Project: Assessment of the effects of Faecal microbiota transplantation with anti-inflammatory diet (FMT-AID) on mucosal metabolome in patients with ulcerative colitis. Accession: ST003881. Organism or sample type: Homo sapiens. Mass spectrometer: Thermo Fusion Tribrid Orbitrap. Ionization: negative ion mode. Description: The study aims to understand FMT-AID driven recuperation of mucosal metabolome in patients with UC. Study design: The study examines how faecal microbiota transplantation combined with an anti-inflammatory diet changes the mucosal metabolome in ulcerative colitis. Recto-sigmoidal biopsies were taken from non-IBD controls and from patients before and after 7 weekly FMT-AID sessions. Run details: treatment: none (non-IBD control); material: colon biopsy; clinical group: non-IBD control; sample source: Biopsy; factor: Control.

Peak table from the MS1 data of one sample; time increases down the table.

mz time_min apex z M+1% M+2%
343.2491 10.16 3.2e5 1 20 -
475.2678 10.16 1.6e5 - - -
379.1571 10.16 1.0e5 1 19 -
450.3134 10.16 1.0e5 - - -
91.0035 10.19 4.0e6 - - -
221.1548 10.19 1.0e5 - - -
281.2124 10.22 1.1e5 - - -
448.3070 10.25 2.5e6 1 28 -
265.1481 10.25 1.1e6 - - -
594.3780 10.25 1.8e5 1 32 6
516.2944 10.25 1.2e5 - - -
315.2541 10.28 3.8e5 1 18 -
317.2123 10.31 2.9e5 1 20 -
311.1688 10.34 4.7e6 1 18 -
297.1532 10.34 1.5e6 1 17 -
269.2124 10.34 1.4e5 1 17 -
471.2423 10.34 1.2e5 - - -
325.1844 10.37 4.3e6 1 19 -
91.0035 10.37 4.1e6 - - -
506.3252 10.37 3.3e5 1 26 5
417.2413 10.37 2.8e5 - - -
524.2994 10.37 1.9e5 - - -
599.3206 10.37 1.6e5 - - -
266.1514 10.37 1.5e5 - - -
619.2892 10.37 1.0e5 - - -
271.2280 10.40 6.4e5 1 17 -
291.1603 10.40 1.9e5 1 18 -
295.2281 10.43 1.5e6 1 20 -
250.1450 10.43 4.4e5 1 15 -
747.5664 10.43 1.7e5 1 48 11
346.1449 10.46 2.2e5 1 22 -
371.2440 10.46 2.1e5 1 24 -
293.2124 10.46 1.7e5 1 20 -
319.2280 10.49 1.3e6 1 21 -
276.1606 10.49 7.2e5 1 19 -
313.1646 10.49 2.1e5 1 17 -
275.1689 10.49 1.2e5 1 15 -
498.2627 10.52 4.2e5 1 24 -
512.2994 10.52 4.1e5 1 25 -
343.2279 10.52 2.3e5 1 26 -
417.2859 10.52 1.6e5 1 23 -
424.2471 10.55 1.9e5 - - -
305.1760 10.58 1.7e5 1 16 -
419.3015 10.58 1.6e5 1 25 -
437.2909 10.61 1.2e6 1 26 4
562.3151 10.61 3.6e5 1 27 -
297.2437 10.61 3.4e5 1 22 -
347.1716 10.64 1.3e6 1 12 7
391.2855 10.64 5.8e5 1 24 -
474.2626 10.64 3.4e5 1 23 -
345.2436 10.64 1.9e5 1 22 -
321.2437 10.64 1.4e5 1 21 -
722.5136 10.64 1.4e5 1 49 -
459.2730 10.64 1.0e5 1 25 -
538.3150 10.70 8.4e5 1 26 4
327.1802 10.70 2.0e5 - - -
464.3147 10.73 3.2e6 1 25 3
100.9335 10.73 1.1e6 - - -
450.2627 10.73 9.3e5 1 22 3
339.2000 10.76 2.0e6 1 20 4
130.9440 10.76 1.4e6 - - -
524.2784 10.76 5.2e5 1 27 3
500.2784 10.79 2.7e6 1 27 4
115.9205 10.79 1.2e6 - - -
377.2827 10.79 1.4e5 - - -
293.1795 10.79 1.0e5 - - -
329.2487 10.82 5.5e5 1 22 3
526.3150 10.82 4.5e5 1 25 -
297.2438 10.82 4.0e5 1 19 -
408.2522 10.82 1.2e5 - - -
299.2593 10.85 1.0e7 1 20 1
438.2627 10.85 2.2e5 1 24 -
367.2466 10.85 2.1e5 - - -
564.3308 10.88 3.3e6 1 30 5
588.3308 10.88 3.2e5 1 28 6
476.2784 10.94 4.1e6 1 25 3
526.2941 10.94 3.3e5 1 30 -
333.2565 11.00 1.2e6 1 20 2
249.1497 11.00 1.1e6 1 17 1
464.2784 11.00 5.2e5 1 23 -
502.2940 11.00 2.8e5 1 31 -
552.3308 11.00 2.7e5 1 26 -
305.2488 11.00 1.8e5 1 18 -
513.2753 11.00 1.8e5 1 24 -
473.2827 11.00 1.3e5 - - -
419.2570 11.00 1.2e5 1 23 -
466.3304 11.00 1.0e5 1 25 -
434.2679 11.02 2.4e5 1 23 -
490.3304 11.02 1.5e5 1 23 -
391.2257 11.02 1.2e5 - - -
495.3093 11.05 6.4e5 1 27 4
582.5104 11.05 3.2e5 1 35 6
608.3183 11.08 1.9e5 1 28 -
530.3021 11.08 1.3e5 1 24 32
540.3309 11.11 1.4e7 1 28 5
91.0035 11.11 3.6e6 - - -
422.2679 11.11 4.6e5 1 19 -
480.3098 11.11 1.1e5 1 25 -
590.3465 11.11 1.0e5 1 29 -
452.2785 11.14 1.2e7 1 23 4
281.2487 11.14 2.1e5 1 19 -
520.2658 11.17 1.2e5 1 19 -
115.9206 11.23 9.9e5 - - -
460.2834 11.23 6.9e5 1 23 3
528.3098 11.23 1.8e5 1 27 -
566.3465 11.26 5.5e6 1 30 5
403.3067 11.26 1.6e5 1 23 -
634.3342 11.26 1.0e5 1 34 -
695.4278 11.29 2.2e6 1 44 10
91.0035 11.32 3.5e6 - - -
478.2941 11.35 1.6e7 1 26 4
546.2815 11.35 2.0e5 1 29 -
693.4124 11.35 1.9e5 1 49 -
331.2644 11.38 2.5e5 1 25 3
524.3358 11.41 3.9e5 1 27 -
271.2280 11.44 1.8e5 1 17 -
554.3463 11.47 4.2e5 1 27 4
436.3014 11.47 1.1e5 - - -
436.2835 11.50 1.7e7 1 24 3
301.2175 11.50 2.7e6 1 21 2
504.2709 11.50 2.4e5 1 23 -
419.3016 11.50 1.1e5 1 22 -
91.0035 11.53 3.5e6 - - -
466.2939 11.53 1.5e6 1 23 3
130.9440 11.53 1.3e6 - - -
468.3095 11.53 1.8e5 1 22 -
327.2542 11.53 1.6e5 1 22 -
486.2990 11.53 1.2e5 1 23 -
449.3120 11.56 2.4e5 1 24 -
592.3622 11.56 2.2e5 1 30 -
365.2465 11.56 2.0e5 1 21 32
526.3515 11.59 4.2e5 1 28 5
504.3096 11.59 3.3e5 1 26 -
804.5768 11.59 1.7e5 1 46 14
438.2989 11.62 1.3e6 1 23 3
582.5105 11.62 2.2e5 1 38 8
91.0035 11.68 3.9e6 - - -
568.3622 11.68 2.4e5 1 31 6
462.2992 11.71 8.4e6 1 25 4
130.9440 11.71 2.0e6 - - -
530.2866 11.71 1.6e5 1 26 -
209.0948 11.74 2.0e5 1 10 -
100.9334 11.77 2.1e6 - - -
480.3096 11.77 1.4e6 1 25 4
450.2991 11.82 8.9e5 1 24 3
375.2753 11.82 5.8e5 1 23 -
365.2465 11.82 2.9e5 1 19 30
429.1952 11.82 1.4e5 1 23 -
112.9854 11.85 1.2e6 - - -
552.3673 11.85 1.9e5 1 31 6
230.9970 11.88 1.6e5 - - -
130.9440 11.91 2.8e6 1 1 1
100.9334 11.91 2.5e6 - - -
259.0283 11.91 1.8e6 1 11 4
116.9283 11.91 1.2e6 - - -
101.9336 11.91 3.0e5 - - -
110.9756 11.91 1.8e5 - - -
464.3147 11.91 1.6e5 1 27 -
128.9496 11.91 1.4e5 - - -
146.9232 11.91 1.1e5 - - -
115.9205 11.94 2.4e6 - - -
132.9233 11.94 4.7e5 - - -
131.9442 11.94 3.2e5 1 7 -
304.9141 11.94 1.9e5 - - -
192.9288 11.94 1.8e5 - - -
99.9256 11.97 1.5e5 - - -
98.9390 11.97 1.1e5 - - -
116.9283 12.00 1.5e6 - - -
116.9207 12.00 2.8e5 1 7 -
130.9440 12.03 2.7e6 1 1 3
115.9205 12.03 2.4e6 - - -
100.9335 12.03 2.3e6 - - -
113.9261 12.03 1.3e5 - - -
170.8332 12.03 1.1e5 - - -
116.9283 12.09 1.6e6 - - -
100.9334 12.15 2.5e6 - - -
112.9855 12.15 1.5e6 - - -
232.0594 12.15 2.6e5 2 20 -
378.9185 12.15 1.2e5 1 8 -
91.0035 12.18 4.6e6 - - -
116.9283 12.18 1.7e6 - - -
100.9334 12.27 1.7e6 - - -
164.9272 12.27 1.7e5 - - -
112.9855 12.30 1.4e6 - - -
102.9566 12.36 1.7e5 - - -
116.9283 12.48 1.7e6 - - -
221.9469 12.48 4.1e5 1 6 -
91.0035 12.51 4.8e6 - - -
116.9284 12.54 1.7e6 - - -
91.0035 12.60 5.0e6 - - -
134.8945 12.68 1.1e5 - - -
91.0035 12.77 5.1e6 - - -
89.0242 12.77 1.1e6 - - -
116.9284 12.80 1.6e6 - - -
112.9855 12.86 1.1e6 - - -
91.0035 12.92 5.2e6 - - -
116.9284 12.92 1.5e6 - - -
89.0243 12.92 1.2e6 - - -
112.9855 12.92 1.1e6 - - -
116.9283 12.98 1.5e6 - - -
112.9855 13.04 1.1e6 - - -
91.0035 13.19 5.2e6 - - -
96.9599 13.22 9.0e5 - - -
89.0242 13.25 1.3e6 - - -
116.9284 13.31 1.3e6 - - -
112.9855 13.52 1.1e6 - - -
89.0242 13.55 1.4e6 - - -
91.0035 13.58 5.1e6 - - -
96.9599 13.64 9.9e5 - - -
116.9284 13.70 1.2e6 - - -
91.0035 13.73 5.0e6 - - -
112.9855 13.76 1.1e6 - - -
